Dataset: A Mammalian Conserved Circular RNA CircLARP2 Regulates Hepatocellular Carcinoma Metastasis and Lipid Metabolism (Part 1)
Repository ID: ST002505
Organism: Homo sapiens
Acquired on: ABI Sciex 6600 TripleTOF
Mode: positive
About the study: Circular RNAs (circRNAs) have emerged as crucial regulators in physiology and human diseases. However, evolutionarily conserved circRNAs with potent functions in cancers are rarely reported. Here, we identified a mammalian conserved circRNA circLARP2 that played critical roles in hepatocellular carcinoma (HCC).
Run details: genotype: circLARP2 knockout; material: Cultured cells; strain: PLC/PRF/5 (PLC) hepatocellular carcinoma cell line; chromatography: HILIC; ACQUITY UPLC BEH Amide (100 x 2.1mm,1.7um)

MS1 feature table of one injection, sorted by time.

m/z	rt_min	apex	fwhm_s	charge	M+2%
424.991	4.76	1.1e4	2	-	-
243.917	4.76	4.7e3	3	-	-
319.988	4.76	4.1e3	4	-	-
160.901	4.76	3.0e3	3	-	-
353.114	4.76	2.5e3	4	-	-
510.945	4.76	2.3e3	3	-	-
382.944	4.76	2.2e3	6	-	-
417.965	4.77	1.1e4	3	-	-
730.937	4.77	8.9e3	2	-	-
828.915	4.77	7.6e3	2	-	-
522.970	4.77	6.2e3	4	-	-
515.940	4.77	4.7e3	2	-	-
535.992	4.77	4.2e3	3	-	-
473.874	4.77	3.4e3	3	-	-
294.928	4.77	3.4e3	6	-	-
94.929	4.77	3.0e3	8	-	-
718.926	4.77	3.0e3	3	-	-
373.919	4.77	2.8e3	3	-	-
713.886	4.77	2.7e3	4	-	-
669.832	4.77	2.3e3	3	-	-
571.854	4.77	2.2e3	3	-	-
356.853	4.77	2.1e3	4	-	-
175.028	4.77	2.1e3	3	-	-
818.896	4.77	2.1e3	2	-	-
531.917	4.79	1.7e4	4	1	37
323.946	4.79	1.1e4	5	-	-
421.921	4.79	1.1e4	5	-	-
178.873	4.79	1.1e4	8	-	-
392.902	4.79	9.6e3	6	-	-
208.011	4.79	9.0e3	5	-	-
192.906	4.79	8.3e3	6	-	-
731.864	4.79	4.9e3	4	-	-
305.988	4.79	4.5e3	6	-	-
619.870	4.79	4.2e3	5	-	-
292.878	4.79	3.8e3	11	-	-
166.949	4.79	3.7e3	12	-	-
827.846	4.79	2.8e3	5	-	-
194.904	4.79	2.5e3	8	-	-
394.901	4.79	2.4e3	6	-	-
437.933	4.79	2.3e3	5	-	-
